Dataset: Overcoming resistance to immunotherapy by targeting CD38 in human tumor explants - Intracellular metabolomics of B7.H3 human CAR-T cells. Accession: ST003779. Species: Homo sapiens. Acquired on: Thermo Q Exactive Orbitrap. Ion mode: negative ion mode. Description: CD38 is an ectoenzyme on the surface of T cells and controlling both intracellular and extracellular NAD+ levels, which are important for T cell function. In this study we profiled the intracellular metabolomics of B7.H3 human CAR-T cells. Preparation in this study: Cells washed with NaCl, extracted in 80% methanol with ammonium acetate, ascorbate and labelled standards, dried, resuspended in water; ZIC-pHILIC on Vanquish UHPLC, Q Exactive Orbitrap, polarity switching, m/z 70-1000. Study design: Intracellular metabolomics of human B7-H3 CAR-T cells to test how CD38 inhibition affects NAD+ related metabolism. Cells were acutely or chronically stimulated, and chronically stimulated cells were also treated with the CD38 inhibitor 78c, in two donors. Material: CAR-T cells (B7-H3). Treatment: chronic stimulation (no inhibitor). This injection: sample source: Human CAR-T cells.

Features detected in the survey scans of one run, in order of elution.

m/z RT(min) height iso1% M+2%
370.868 9.85 1.9e5 - -
218.066 9.85 1.9e5 - -
362.109 9.85 1.8e5 - -
257.041 9.85 1.7e5 - -
153.067 9.85 1.7e5 - -
292.891 9.85 1.6e5 - -
264.982 9.85 1.5e5 - -
130.051 9.87 1.3e6 - -
134.049 9.87 1.2e6 - -
305.051 9.87 7.9e5 14 -
337.062 9.87 6.9e5 - -
321.094 9.87 5.8e5 - -
151.056 9.87 4.8e5 - -
78.959 9.87 4.7e5 - -
147.043 9.87 4.7e5 - -
211.072 9.87 3.7e5 - -
255.062 9.87 2.8e5 - -
331.055 9.87 2.4e5 - -
198.040 9.87 2.2e5 - -
369.046 9.87 2.1e5 - -
343.076 9.87 2.0e5 - -
123.056 9.87 2.0e5 - -
309.093 9.87 1.9e5 - -
498.146 9.87 1.9e5 - -
520.128 9.87 1.9e5 - -
360.055 9.87 1.8e5 - -
200.056 9.87 1.6e5 - -
207.051 9.87 1.6e5 - -
360.970 9.87 1.5e5 - -
265.056 9.89 6.1e5 - -
216.051 9.89 4.8e5 - -
230.078 9.89 4.1e5 - -
154.027 9.89 4.0e5 - -
122.985 9.89 4.0e5 - -
184.001 9.89 3.9e5 - -
168.043 9.89 3.7e5 - -
152.012 9.89 3.5e5 - -
231.014 9.89 3.4e5 - -
338.073 9.89 2.1e5 - -
230.066 9.89 2.1e5 - -
249.024 9.89 1.5e5 - -
224.056 9.89 1.5e5 - -
135.056 9.89 1.5e5 - -
260.041 9.89 1.5e5 - -
112.040 9.89 1.5e5 - -
275.040 9.91 1.3e6 11 -
162.040 9.91 4.8e5 - -
320.011 9.91 2.5e5 - -
327.046 9.93 7.5e5 13 14
271.056 9.93 4.0e5 - -
225.051 9.93 2.3e5 - -
267.072 9.93 1.9e5 - -
331.067 9.93 1.5e5 - -
373.076 9.93 1.5e5 - -
189.040 9.95 6.5e5 - -
274.056 9.95 3.4e5 - -
273.072 9.95 3.2e5 - -
300.048 9.95 2.7e5 - -
480.183 9.95 2.7e5 - -
208.020 9.95 2.7e5 - -
182.009 9.95 2.0e5 - -
342.960 9.95 1.7e5 - -
375.030 9.95 1.4e5 - -
558.064 9.97 7.3e5 - -
301.065 9.97 4.0e5 - -
178.035 9.97 1.9e5 - -
363.056 9.99 1.8e5 - -
331.047 9.99 1.7e5 - -
94.983 10.01 1.5e5 - -
154.012 10.03 7.9e5 - -
88.040 10.03 6.5e5 - -
212.020 10.03 4.9e5 - -
287.049 10.03 4.3e5 - -
136.037 10.03 3.4e5 - -
292.060 10.03 3.3e5 - -
335.062 10.03 2.9e5 - -
334.125 10.03 2.9e5 - -
92.047 10.03 2.6e5 - -
272.041 10.03 1.9e5 - -
119.017 10.03 1.7e5 - -
170.997 10.03 1.7e5 - -
153.030 10.03 1.4e5 - -
188.067 10.05 4.4e5 - -
159.022 10.05 3.3e5 - -
193.061 10.05 3.1e5 - -
118.051 10.05 2.5e5 - -
326.025 10.05 2.2e5 - -
477.068 10.05 2.0e5 - -
210.972 10.05 1.9e5 - -
194.004 10.05 1.6e5 - -
360.037 10.05 1.5e5 - -
194.905 10.05 1.4e5 - -
334.077 10.06 2.5e5 - -
304.043 10.06 2.4e5 - -
230.030 10.06 1.7e5 - -
274.979 10.06 1.6e5 - -
385.015 10.06 1.5e5 - -
326.961 10.08 3.6e5 - -
448.004 10.08 1.7e5 - -
332.039 10.08 1.6e5 - -
